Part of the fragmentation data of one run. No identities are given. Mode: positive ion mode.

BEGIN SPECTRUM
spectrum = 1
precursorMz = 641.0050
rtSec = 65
mass/charge,rel. int.
205.966,106
225.070,116
245.980,174
275.922,121
360.844,106
375.237,101
394.950,106
412.897,101
448.462,179
465.000,116
479.782,106
520.000,135
537.983,116
540.010,135
542.012,121
578.782,130
582.020,106
597.954,130
602.024,999
603.015,459
605.946,111
641.007,256
END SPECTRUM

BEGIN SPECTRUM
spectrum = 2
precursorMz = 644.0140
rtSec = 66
mass/charge,rel. int.
212.921,174
216.949,128
235.252,145
244.024,192
306.132,134
307.953,134
332.949,128
395.000,139
451.979,116
452.087,128
456.980,122
459.983,128
496.357,151
506.779,116
518.006,349
542.008,116
565.774,110
582.022,128
600.935,134
602.024,999
603.009,110
644.021,250
END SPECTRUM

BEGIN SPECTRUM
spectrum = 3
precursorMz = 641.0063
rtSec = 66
mass/charge,rel. int.
186.959,160
289.924,153
338.955,220
339.072,160
351.986,127
373.966,107
380.130,127
393.962,280
397.068,246
435.969,113
455.979,133
477.982,107
489.818,153
540.029,133
562.102,127
582.022,127
583.037,153
602.021,999
603.009,107
604.033,113
605.381,107
641.007,346
END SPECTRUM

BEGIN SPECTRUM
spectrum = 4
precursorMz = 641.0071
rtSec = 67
mass/charge,rel. int.
275.002,113
318.967,127
378.715,127
393.964,166
408.183,132
418.890,132
437.115,113
474.838,137
475.992,118
478.805,122
492.898,147
544.062,162
555.120,113
566.184,122
602.024,999
603.024,127
604.033,122
605.397,118
620.945,118
622.025,176
623.982,118
641.007,186
END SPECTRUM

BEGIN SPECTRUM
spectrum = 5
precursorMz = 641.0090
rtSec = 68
mass/charge,rel. int.
208.968,110
209.928,181
246.874,115
246.981,171
270.926,120
323.251,120
335.887,110
344.765,100
401.961,105
413.999,110
455.768,100
456.013,110
457.866,125
477.997,135
518.014,110
562.009,206
582.022,105
583.007,115
602.027,999
603.023,125
619.976,125
620.957,196
END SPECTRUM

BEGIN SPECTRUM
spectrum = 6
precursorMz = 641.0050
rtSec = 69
mass/charge,rel. int.
125.828,160
225.223,171
248.004,154
266.922,103
351.963,120
354.995,171
373.868,137
412.936,103
416.181,154
453.987,166
463.297,131
498.760,143
512.925,137
518.015,114
521.842,108
543.021,143
547.069,120
562.005,171
582.021,154
602.018,999
603.027,171
627.171,126
END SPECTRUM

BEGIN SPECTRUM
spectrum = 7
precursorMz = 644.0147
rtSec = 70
mass/charge,rel. int.
170.000,173
231.959,142
249.904,142
262.990,166
270.926,284
331.950,160
388.041,166
400.875,148
403.137,142
416.922,117
419.190,130
424.939,173
425.962,154
448.921,130
455.972,173
476.980,160
561.990,278
582.034,160
583.022,148
602.024,999
603.014,204
620.024,123
END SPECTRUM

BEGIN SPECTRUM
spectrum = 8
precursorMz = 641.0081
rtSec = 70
mass/charge,rel. int.
228.931,150
255.111,214
306.958,228
369.775,193
386.094,200
394.988,171
413.960,157
439.985,178
455.979,221
459.914,136
496.954,157
498.000,214
518.014,157
520.016,143
539.995,350
567.322,164
582.011,471
602.014,999
603.027,321
622.025,157
622.677,235
641.009,407
END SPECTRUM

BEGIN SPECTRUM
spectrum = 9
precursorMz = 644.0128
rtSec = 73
mass/charge,rel. int.
186.001,211
191.969,172
228.979,156
304.962,219
352.956,148
372.033,172
411.901,148
455.985,156
467.243,140
470.763,273
501.983,187
508.919,140
522.002,148
523.780,148
539.995,219
549.069,148
581.996,531
583.022,164
602.020,999
603.027,336
621.946,148
631.008,211
END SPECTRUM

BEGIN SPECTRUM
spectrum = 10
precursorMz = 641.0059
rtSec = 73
mass/charge,rel. int.
204.970,79
222.990,140
254.002,112
289.924,79
336.955,103
383.069,131
396.129,112
416.957,149
455.999,187
459.846,93
476.966,93
504.729,135
514.167,89
518.004,140
540.025,107
558.008,89
582.007,154
601.060,112
602.028,999
605.397,93
617.962,135
640.999,79
END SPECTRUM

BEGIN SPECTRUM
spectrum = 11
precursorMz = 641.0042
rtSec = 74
mass/charge,rel. int.
262.990,184
293.997,184
301.123,154
301.920,198
309.947,213
336.881,154
336.963,242
371.968,169
456.032,162
473.312,162
493.861,162
514.745,176
518.001,397
519.035,184
520.430,191
543.393,198
563.835,206
582.013,191
598.063,184
602.030,999
603.024,287
632.001,162
END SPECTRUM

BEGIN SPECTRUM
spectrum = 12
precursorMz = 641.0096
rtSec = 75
mass/charge,rel. int.
186.027,88
191.969,120
205.025,108
246.991,88
290.934,104
292.949,136
393.975,108
439.129,84
456.003,116
476.048,96
496.968,120
504.886,100
518.034,164
539.033,88
540.001,184
541.048,80
562.020,80
564.017,84
574.053,88
597.970,128
602.024,999
603.031,188
END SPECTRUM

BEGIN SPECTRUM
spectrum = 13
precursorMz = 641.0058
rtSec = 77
mass/charge,rel. int.
184.968,141
266.933,136
302.363,116
310.026,112
326.168,126
348.004,209
351.963,92
356.077,92
359.888,107
371.874,97
373.966,82
393.988,92
455.997,145
456.993,116
457.852,82
491.851,107
542.012,87
543.021,112
582.025,383
602.021,999
603.031,209
641.007,121
END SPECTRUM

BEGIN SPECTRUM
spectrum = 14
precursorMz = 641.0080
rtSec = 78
mass/charge,rel. int.
245.930,189
248.988,136
295.946,182
297.956,197
309.947,182
318.012,204
350.028,242
359.211,144
367.095,144
393.962,310
455.985,151
475.923,204
500.784,174
518.019,189
519.979,151
521.987,129
540.010,144
557.947,189
562.009,197
602.024,999
603.022,379
606.417,204
END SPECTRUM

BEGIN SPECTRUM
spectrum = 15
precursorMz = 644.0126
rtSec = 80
mass/charge,rel. int.
245.940,152
247.953,183
287.963,139
330.998,152
414.946,209
477.342,126
479.922,183
496.982,171
500.912,202
518.019,183
537.997,139
544.017,158
545.133,152
548.890,133
583.007,152
585.780,145
597.954,164
599.967,139
602.029,999
639.959,139
641.508,164
644.021,297
END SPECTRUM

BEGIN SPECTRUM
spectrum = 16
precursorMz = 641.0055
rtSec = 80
mass/charge,rel. int.
242.920,169
248.928,162
254.928,218
268.905,134
279.023,134
289.013,176
337.958,169
359.223,176
393.962,162
424.138,141
461.789,162
515.802,176
517.990,260
519.006,155
540.001,141
561.990,190
578.736,176
582.016,176
599.956,169
602.025,999
603.034,366
617.967,324
END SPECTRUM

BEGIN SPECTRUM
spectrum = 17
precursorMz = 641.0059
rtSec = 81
mass/charge,rel. int.
307.953,153
311.959,129
340.012,153
386.082,129
388.980,172
455.972,159
481.991,147
483.812,129
512.261,135
514.774,264
518.012,239
519.180,172
522.220,123
526.878,202
542.017,129
561.703,147
592.697,215
602.025,999
603.026,337
619.966,294
620.770,184
637.993,227
END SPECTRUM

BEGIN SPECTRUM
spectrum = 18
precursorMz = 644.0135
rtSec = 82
mass/charge,rel. int.
268.999,182
302.917,144
332.705,144
352.011,166
352.944,174
365.692,151
372.944,174
377.141,159
456.993,144
459.982,189
461.926,189
467.850,204
480.006,212
519.994,189
538.012,159
562.020,159
582.027,295
602.015,999
603.013,197
620.929,166
622.025,265
644.013,969
END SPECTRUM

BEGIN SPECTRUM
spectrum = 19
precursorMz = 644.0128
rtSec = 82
mass/charge,rel. int.
290.999,115
331.973,125
356.990,115
361.935,105
373.966,120
422.905,125
431.654,178
435.982,115
501.997,131
518.004,178
540.016,230
541.982,105
543.051,115
546.861,110
582.018,251
583.024,105
599.967,188
602.023,999
603.049,162
604.049,115
617.961,105
644.013,492
END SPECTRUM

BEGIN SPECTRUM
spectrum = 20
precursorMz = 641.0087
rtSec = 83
mass/charge,rel. int.
235.106,128
246.921,122
265.976,139
271.945,228
299.984,122
411.978,128
413.973,144
475.992,161
476.131,139
476.841,139
477.955,122
482.929,122
484.892,155
515.975,139
519.994,122
540.010,205
542.012,133
558.851,117
599.467,133
602.019,999
603.031,150
617.978,205
END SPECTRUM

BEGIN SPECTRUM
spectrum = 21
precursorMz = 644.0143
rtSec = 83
mass/charge,rel. int.
188.006,175
289.013,187
328.003,131
340.965,106
364.754,144
378.839,125
428.943,112
455.985,106
518.040,150
540.025,131
542.858,175
545.773,119
553.724,162
582.022,187
583.468,119
588.947,137
602.023,999
603.014,256
619.960,106
631.008,194
639.959,144
640.991,112
END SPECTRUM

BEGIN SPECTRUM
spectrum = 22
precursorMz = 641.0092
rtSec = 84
mass/charge,rel. int.
225.223,195
290.923,136
311.003,136
314.859,130
329.955,156
354.851,175
375.768,201
391.978,149
393.955,130
435.982,117
477.969,156
518.004,123
518.135,162
540.003,130
559.952,208
562.005,123
563.033,123
579.963,136
602.027,999
603.015,156
622.018,156
641.007,136
END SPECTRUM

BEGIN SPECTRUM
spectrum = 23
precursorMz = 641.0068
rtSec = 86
mass/charge,rel. int.
265.944,201
288.006,240
288.937,147
290.923,209
339.953,163
392.875,147
456.020,217
467.836,147
477.983,225
492.785,132
498.262,201
518.004,410
518.962,209
523.736,124
561.401,147
579.810,155
580.992,124
582.022,372
596.770,178
598.406,147
602.020,999
603.026,534
END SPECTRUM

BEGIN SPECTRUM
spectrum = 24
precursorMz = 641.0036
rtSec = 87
mass/charge,rel. int.
168.011,177
214.011,160
269.972,120
311.948,177
321.008,160
330.998,126
347.125,234
350.995,194
351.975,131
371.975,114
378.963,137
394.000,108
416.034,171
455.999,240
472.840,166
479.713,143
521.769,108
580.946,154
599.976,183
602.026,999
603.080,160
611.419,108
END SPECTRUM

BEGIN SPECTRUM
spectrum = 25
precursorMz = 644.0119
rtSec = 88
mass/charge,rel. int.
165.944,326
269.909,326
274.938,304
292.982,358
370.952,315
435.982,456
451.518,369
459.996,217
492.983,261
496.045,293
506.176,185
519.006,358
540.988,250
545.684,304
562.035,467
582.013,206
602.026,749
603.023,358
619.976,337
631.489,304
641.508,337
644.014,999
END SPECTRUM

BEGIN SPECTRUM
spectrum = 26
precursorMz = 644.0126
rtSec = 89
mass/charge,rel. int.
191.086,159
212.931,153
247.943,134
320.038,153
334.930,165
377.971,121
425.754,216
435.969,127
453.973,197
455.972,121
505.087,121
518.017,121
539.018,127
540.025,344
561.999,172
573.640,127
580.977,121
582.014,274
602.027,999
639.969,191
641.010,337
644.020,611
END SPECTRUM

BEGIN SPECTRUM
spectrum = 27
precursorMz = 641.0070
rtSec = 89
mass/charge,rel. int.
226.919,118
227.948,100
253.911,206
263.000,153
290.989,94
298.903,94
332.938,129
351.975,147
363.051,147
406.202,129
435.969,123
452.874,94
453.987,206
460.995,112
500.998,94
535.959,100
539.947,88
582.039,276
599.935,135
602.026,999
603.019,229
622.041,141
END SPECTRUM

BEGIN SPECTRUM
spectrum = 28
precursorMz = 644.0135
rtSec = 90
mass/charge,rel. int.
194.921,182
235.967,182
252.937,281
270.978,227
278.001,236
399.180,236
443.898,209
463.009,218
518.002,272
522.002,191
540.025,263
549.323,263
562.655,300
582.034,227
595.976,209
599.982,218
602.026,999
603.047,227
619.960,272
639.959,191
641.007,245
644.020,390
END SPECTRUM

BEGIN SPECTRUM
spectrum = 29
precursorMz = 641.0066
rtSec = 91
mass/charge,rel. int.
232.931,135
280.985,178
338.052,208
348.873,141
351.975,153
393.975,135
434.001,147
476.020,184
476.994,178
478.990,147
501.986,264
518.004,184
519.994,147
521.987,165
537.997,141
582.047,153
582.899,172
599.982,172
602.021,999
603.020,172
620.014,233
634.745,172
END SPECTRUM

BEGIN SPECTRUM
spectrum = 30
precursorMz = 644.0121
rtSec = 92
mass/charge,rel. int.
232.931,215
248.918,172
289.978,207
304.873,190
311.959,190
318.944,276
331.903,233
334.941,215
337.161,198
362.032,233
373.991,181
440.975,190
467.009,190
479.992,215
522.862,198
525.825,250
541.789,224
543.839,224
602.027,999
603.018,723
640.975,301
644.003,379
END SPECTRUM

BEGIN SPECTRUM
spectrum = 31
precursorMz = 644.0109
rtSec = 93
mass/charge,rel. int.
269.972,147
272.871,186
332.926,170
387.988,186
406.858,186
436.009,186
453.790,248
475.686,163
495.874,178
529.661,186
542.027,232
579.932,170
582.007,178
586.012,155
599.945,372
601.857,147
602.035,256
603.031,240
607.783,155
620.976,294
639.961,155
644.002,999
END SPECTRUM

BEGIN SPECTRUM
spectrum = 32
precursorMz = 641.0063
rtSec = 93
mass/charge,rel. int.
269.972,109
275.065,173
331.126,166
380.715,147
394.823,199
455.999,109
457.920,135
479.992,122
501.983,154
518.004,109
518.890,154
520.096,115
537.997,243
540.010,173
562.035,186
563.018,109
582.021,135
583.007,128
584.978,147
597.985,154
602.023,999
603.020,218
END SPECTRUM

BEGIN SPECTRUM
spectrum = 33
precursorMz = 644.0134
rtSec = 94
mass/charge,rel. int.
249.159,127
251.954,201
303.184,174
306.980,174
334.906,161
350.947,134
354.023,134
387.837,161
393.975,168
400.135,201
437.995,248
448.300,168
454.014,154
455.999,148
485.861,154
498.703,208
539.018,208
582.012,261
599.951,141
602.023,999
605.397,141
639.974,188
END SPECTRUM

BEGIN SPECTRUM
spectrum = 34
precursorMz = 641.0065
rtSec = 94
mass/charge,rel. int.
249.965,89
280.003,81
301.001,123
338.931,81
395.964,89
404.931,81
437.754,115
456.013,140
460.967,123
473.991,98
518.010,132
524.904,106
539.986,115
540.973,81
562.010,106
581.518,153
582.022,115
599.967,213
602.023,999
603.037,136
622.041,77
623.139,115
END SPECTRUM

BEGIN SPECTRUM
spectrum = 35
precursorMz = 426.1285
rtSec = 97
mass/charge,rel. int.
183.057,186
184.047,306
198.066,166
206.016,180
207.019,360
209.079,240
227.054,999
233.029,233
259.044,533
283.899,180
284.014,879
302.043,266
309.052,266
320.060,926
321.048,180
337.091,293
338.075,306
355.063,440
363.094,719
364.084,200
377.252,193
380.135,326
END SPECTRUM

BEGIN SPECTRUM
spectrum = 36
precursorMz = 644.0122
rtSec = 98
mass/charge,rel. int.
245.940,223
306.009,149
328.024,192
337.981,124
373.979,149
384.855,136
414.828,136
416.831,124
428.112,130
432.993,130
466.954,192
540.000,279
553.259,149
561.990,136
582.014,161
602.026,999
603.048,223
604.041,136
605.365,143
637.987,149
639.962,310
644.019,645
END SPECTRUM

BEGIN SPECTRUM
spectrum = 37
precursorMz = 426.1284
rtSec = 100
mass/charge,rel. int.
181.047,500
206.012,189
209.070,272
227.056,855
228.054,294
259.039,977
265.996,200
277.024,200
284.012,533
286.001,178
309.048,611
320.057,500
338.066,394
339.077,233
359.175,183
363.096,999
364.099,544
380.123,611
391.083,233
409.112,500
411.102,244
426.131,255
END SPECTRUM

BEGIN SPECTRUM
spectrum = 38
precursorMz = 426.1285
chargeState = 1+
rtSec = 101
mass/charge,rel. int.
166.037,229
181.043,158
183.063,119
184.047,232
185.051,113
192.022,110
227.049,345
259.039,999
266.008,175
284.026,315
302.042,291
309.050,586
320.054,458
337.068,336
338.063,529
355.055,238
363.097,725
364.092,164
380.119,580
381.113,137
391.092,128
409.106,306
END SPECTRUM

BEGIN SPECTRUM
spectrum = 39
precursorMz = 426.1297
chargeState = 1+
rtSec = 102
mass/charge,rel. int.
166.037,272
181.048,367
184.044,299
206.018,227
227.051,721
233.023,217
259.040,846
260.046,198
261.030,243
266.010,283
284.023,782
302.046,328
309.054,542
320.052,941
337.071,449
338.069,396
355.053,320
363.094,999
365.093,293
380.118,637
381.120,285
409.093,431
END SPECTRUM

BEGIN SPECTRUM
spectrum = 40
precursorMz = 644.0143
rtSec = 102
mass/charge,rel. int.
208.968,107
248.978,124
267.027,113
268.101,119
287.963,141
307.975,135
311.948,124
337.197,141
352.944,130
392.976,107
456.005,158
487.000,141
501.868,135
512.116,124
517.990,169
520.009,119
539.936,119
582.022,119
602.017,999
603.024,322
640.997,124
644.020,959
END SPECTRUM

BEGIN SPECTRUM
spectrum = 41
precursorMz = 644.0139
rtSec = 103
mass/charge,rel. int.
212.921,161
228.911,120
245.940,185
313.944,150
328.891,126
329.932,161
390.919,126
408.789,161
469.147,132
479.071,138
501.255,209
518.004,359
525.562,132
533.969,138
582.009,138
602.027,999
603.034,329
605.381,168
620.976,150
641.023,203
641.517,126
644.008,281
END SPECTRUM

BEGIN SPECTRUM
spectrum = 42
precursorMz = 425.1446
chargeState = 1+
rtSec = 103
mass/charge,rel. int.
166.038,91
181.048,96
184.047,265
227.052,219
259.041,466
266.005,140
284.021,200
292.070,79
302.043,100
309.050,487
320.054,372
337.082,375
338.072,372
339.069,136
355.060,126
363.096,999
364.095,158
380.125,633
381.127,148
391.089,94
408.115,111
409.105,215
END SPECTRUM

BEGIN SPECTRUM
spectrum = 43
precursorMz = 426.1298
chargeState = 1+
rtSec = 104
mass/charge,rel. int.
167.038,187
181.054,299
184.047,812
227.051,801
238.016,247
259.040,937
266.009,284
284.017,429
302.041,239
309.050,999
310.053,265
320.055,442
321.056,252
337.079,377
338.065,338
355.054,471
363.097,890
365.089,200
380.123,905
381.125,362
409.099,853
410.103,234
END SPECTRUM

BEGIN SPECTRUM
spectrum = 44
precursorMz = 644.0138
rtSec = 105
mass/charge,rel. int.
213.927,159
244.931,159
271.924,159
333.950,159
340.917,145
356.101,152
393.975,166
398.950,232
435.973,181
459.982,188
466.733,145
487.859,145
518.004,152
518.992,232
524.006,145
537.953,166
562.015,210
602.025,999
622.019,391
634.536,246
641.499,181
644.011,470
END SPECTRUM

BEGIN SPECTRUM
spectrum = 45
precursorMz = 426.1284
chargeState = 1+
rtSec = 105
mass/charge,rel. int.
156.014,118
166.035,197
181.046,342
184.042,176
185.045,133
227.053,999
233.029,110
259.039,607
260.041,194
261.046,128
266.007,134
284.017,417
302.043,121
309.048,305
320.057,319
338.060,495
339.066,144
355.056,370
363.097,584
380.123,284
409.103,579
426.124,148
END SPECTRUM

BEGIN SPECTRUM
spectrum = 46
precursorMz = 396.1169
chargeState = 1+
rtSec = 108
mass/charge,rel. int.
138.004,127
155.031,87
156.014,122
166.042,246
174.046,85
184.047,344
259.042,265
260.049,148
266.009,130
270.978,98
283.032,183
284.025,265
320.056,374
322.048,143
328.868,80
337.079,999
338.078,368
339.069,209
340.071,106
354.099,111
362.141,85
379.085,252
END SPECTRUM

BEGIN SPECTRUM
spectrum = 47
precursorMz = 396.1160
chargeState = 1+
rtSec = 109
mass/charge,rel. int.
155.036,71
184.047,154
186.045,93
233.019,109
247.041,87
267.944,80
272.902,80
283.045,116
296.133,96
299.003,87
301.981,93
311.183,80
320.043,87
332.880,87
337.083,999
338.061,109
338.154,77
352.075,112
356.101,74
357.136,96
379.084,84
393.107,87
END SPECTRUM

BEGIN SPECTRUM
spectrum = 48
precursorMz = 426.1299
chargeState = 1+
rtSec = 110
mass/charge,rel. int.
138.008,128
156.018,144
166.038,163
181.048,302
184.048,537
206.014,123
227.051,999
228.054,149
259.039,746
260.041,157
266.007,213
284.019,523
302.043,266
309.049,438
320.055,460
338.066,398
355.060,538
363.096,572
364.103,132
409.099,951
410.103,258
426.126,204
END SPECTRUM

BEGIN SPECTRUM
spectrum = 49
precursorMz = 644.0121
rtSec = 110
mass/charge,rel. int.
229.935,294
371.952,227
411.073,243
421.137,185
428.112,210
430.040,235
450.002,168
453.973,185
456.135,176
459.969,260
471.109,176
494.059,193
518.004,201
526.278,168
528.063,185
540.001,235
563.018,218
578.996,176
582.006,495
602.023,999
603.037,411
644.013,562
END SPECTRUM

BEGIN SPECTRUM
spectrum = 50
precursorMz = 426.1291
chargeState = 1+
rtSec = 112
mass/charge,rel. int.
166.037,240
181.048,277
184.046,291
206.015,156
227.051,999
228.057,133
259.038,773
260.039,220
266.005,109
284.018,413
302.044,192
309.050,462
320.053,452
338.062,537
339.070,156
355.055,509
356.058,102
363.096,505
409.098,715
410.105,216
411.096,101
426.126,335
END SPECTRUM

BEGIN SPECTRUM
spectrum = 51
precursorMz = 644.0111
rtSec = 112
mass/charge,rel. int.
172.134,175
244.921,152
279.129,152
283.030,158
289.902,152
324.972,129
331.961,152
335.992,134
393.975,146
421.896,158
439.196,134
455.979,181
458.043,175
501.997,140
540.010,134
581.776,240
595.105,146
602.026,999
603.034,222
605.377,140
619.960,181
644.010,456
END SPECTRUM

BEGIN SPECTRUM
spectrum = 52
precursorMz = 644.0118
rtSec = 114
mass/charge,rel. int.
240.008,172
288.926,185
364.802,159
373.966,204
377.067,172
389.924,165
419.060,159
426.123,140
469.354,140
480.984,185
482.061,146
492.063,159
497.295,146
500.014,153
505.072,159
518.004,185
534.956,153
555.105,159
602.028,999
603.025,280
618.009,146
640.999,146
END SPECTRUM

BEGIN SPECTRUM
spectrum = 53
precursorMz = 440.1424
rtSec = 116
mass/charge,rel. int.
156.016,213
166.031,166
181.046,332
184.045,162
227.054,145
233.022,132
241.065,761
242.070,183
259.039,999
260.040,366
261.030,132
284.015,276
291.032,191
309.044,344
320.048,217
323.067,128
363.094,786
364.100,298
369.070,298
381.138,174
423.111,553
440.136,170
END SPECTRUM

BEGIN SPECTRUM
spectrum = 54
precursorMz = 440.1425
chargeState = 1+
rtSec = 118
mass/charge,rel. int.
138.005,134
181.050,226
184.045,229
209.083,157
241.068,999
242.069,117
259.041,751
266.009,239
284.023,233
285.015,124
302.040,239
303.042,121
309.051,551
320.052,517
363.094,706
364.098,181
369.072,601
377.106,176
380.116,157
423.113,560
424.110,210
440.146,215
END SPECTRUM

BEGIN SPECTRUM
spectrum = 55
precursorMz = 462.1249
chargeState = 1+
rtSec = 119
mass/charge,rel. int.
220.068,16
246.150,21
259.033,20
264.053,21
273.808,17
278.058,15
280.120,16
299.995,16
331.973,17
359.042,13
386.169,19
391.088,15
402.115,26
404.105,19
409.085,17
418.061,17
419.069,134
420.087,32
421.046,13
426.127,25
439.089,18
462.125,999
END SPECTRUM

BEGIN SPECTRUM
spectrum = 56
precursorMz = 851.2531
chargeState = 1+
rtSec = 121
mass/charge,rel. int.
181.046,64
183.061,45
227.051,173
355.061,121
356.062,41
363.094,41
409.101,345
410.106,51
426.129,999
427.130,260
428.125,103
END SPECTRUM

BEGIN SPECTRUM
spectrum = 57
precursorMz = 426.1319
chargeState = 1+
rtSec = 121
mass/charge,rel. int.
156.019,81
166.037,131
181.048,149
184.046,200
206.014,86
209.079,88
227.053,999
228.058,78
259.040,556
284.020,222
302.045,119
309.050,396
320.054,330
338.064,327
355.057,520
356.060,92
363.095,515
364.101,105
409.101,847
410.102,163
411.102,91
426.127,191
END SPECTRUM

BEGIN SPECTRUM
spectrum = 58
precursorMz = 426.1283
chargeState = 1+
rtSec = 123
mass/charge,rel. int.
156.020,209
166.033,228
181.041,182
184.049,319
206.016,179
227.051,999
259.042,842
260.039,226
261.040,220
266.009,157
284.018,261
309.054,503
320.054,528
321.049,143
337.093,173
338.068,427
339.061,162
355.061,595
357.046,160
363.098,487
409.104,663
426.129,168
END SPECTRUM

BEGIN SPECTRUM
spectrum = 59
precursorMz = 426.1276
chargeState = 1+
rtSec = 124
mass/charge,rel. int.
138.007,255
155.036,255
166.035,380
181.047,552
184.047,713
186.045,338
209.079,270
223.009,193
227.048,770
229.059,203
251.004,193
259.039,999
266.001,187
284.023,265
302.041,640
303.038,193
309.050,234
320.050,599
338.061,317
355.070,219
363.093,338
409.095,473
END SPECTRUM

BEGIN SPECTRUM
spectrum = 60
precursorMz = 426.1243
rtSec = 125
mass/charge,rel. int.
139.005,213
156.017,204
166.034,359
181.043,247
184.046,257
185.051,238
206.019,271
211.074,199
227.056,451
259.037,999
260.042,252
284.015,466
309.053,189
320.056,485
321.050,199
322.052,209
330.998,165
337.076,306
338.062,393
355.062,238
363.096,209
409.101,325
END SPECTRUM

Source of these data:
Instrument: microQTOF
Study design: Purified natural product standards from a freshwater cyanobacteria culture collection, run on a microQTOF for a GNPS library. No experimental groups are compared.
Run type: standard
Method: microQTOF
Project: Freshwater Cyanobacteria Standards University of Hawaii at Manoa
Tags: Freshwater Cultured Cyanobacteria
